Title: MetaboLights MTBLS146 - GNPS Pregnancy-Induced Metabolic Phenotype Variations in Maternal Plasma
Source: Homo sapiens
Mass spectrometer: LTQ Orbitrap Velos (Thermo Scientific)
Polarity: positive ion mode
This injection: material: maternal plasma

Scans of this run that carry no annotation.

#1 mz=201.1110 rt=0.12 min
> 60 %: [129.122, 183.150]
5–25 %: [111.117, 168.998, 147.136, 173.112]
≤ 5 %: [155.092]

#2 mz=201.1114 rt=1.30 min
> 60 %: [129.102, 183.135]
25–60 %: [111.090]
5–25 %: [169.015, 147.163]
≤ 5 %: [101.123, 154.948, 173.046]

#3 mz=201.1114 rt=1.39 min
> 60 %: [129.062, 183.074]
25–60 %: [111.065]
5–25 %: [168.976, 147.032]
≤ 5 %: [101.100, 173.058, 154.940]

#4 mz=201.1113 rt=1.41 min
> 60 %: [183.092, 129.091]
25–60 %: [111.100]
5–25 %: [169.011, 147.020]
≤ 5 %: [101.103, 173.063, 154.976, 165.098]

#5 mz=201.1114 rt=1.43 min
> 60 %: [183.105, 129.058]
25–60 %: [111.091]
5–25 %: [169.005, 147.103, 155.058]
≤ 5 %: [173.081, 101.137]

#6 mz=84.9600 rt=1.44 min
> 60 %: [57.044]
25–60 %: [67.176]
≤ 5 %: [73.126]

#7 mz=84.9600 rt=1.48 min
> 60 %: [57.062]
5–25 %: [55.085, 74.986, 58.078]

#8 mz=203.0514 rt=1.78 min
> 60 %: [143.090]
25–60 %: [185.216, 83.074]
≤ 5 %: [161.107, 81.075]

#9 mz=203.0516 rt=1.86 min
> 60 %: [143.030]
25–60 %: [185.073]
5–25 %: [175.108]
≤ 5 %: [188.143, 121.131]

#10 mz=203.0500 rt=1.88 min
> 60 %: [143.022]
25–60 %: [185.147]
5–25 %: [175.100, 157.189]
≤ 5 %: [113.061]

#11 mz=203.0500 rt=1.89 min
> 60 %: [143.052]
25–60 %: [185.065]
5–25 %: [157.135, 113.148, 83.070, 166.012, 167.197]
≤ 5 %: [158.108, 175.204]

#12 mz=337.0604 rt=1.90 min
> 60 %: [203.085, 247.077, 204.002, 217.082, 279.118]
5–25 %: [175.100, 233.089, 291.090, 221.077, 293.139, 138.102, 132.044, 275.119]
≤ 5 %: [178.036, 146.147, 160.060, 235.125]
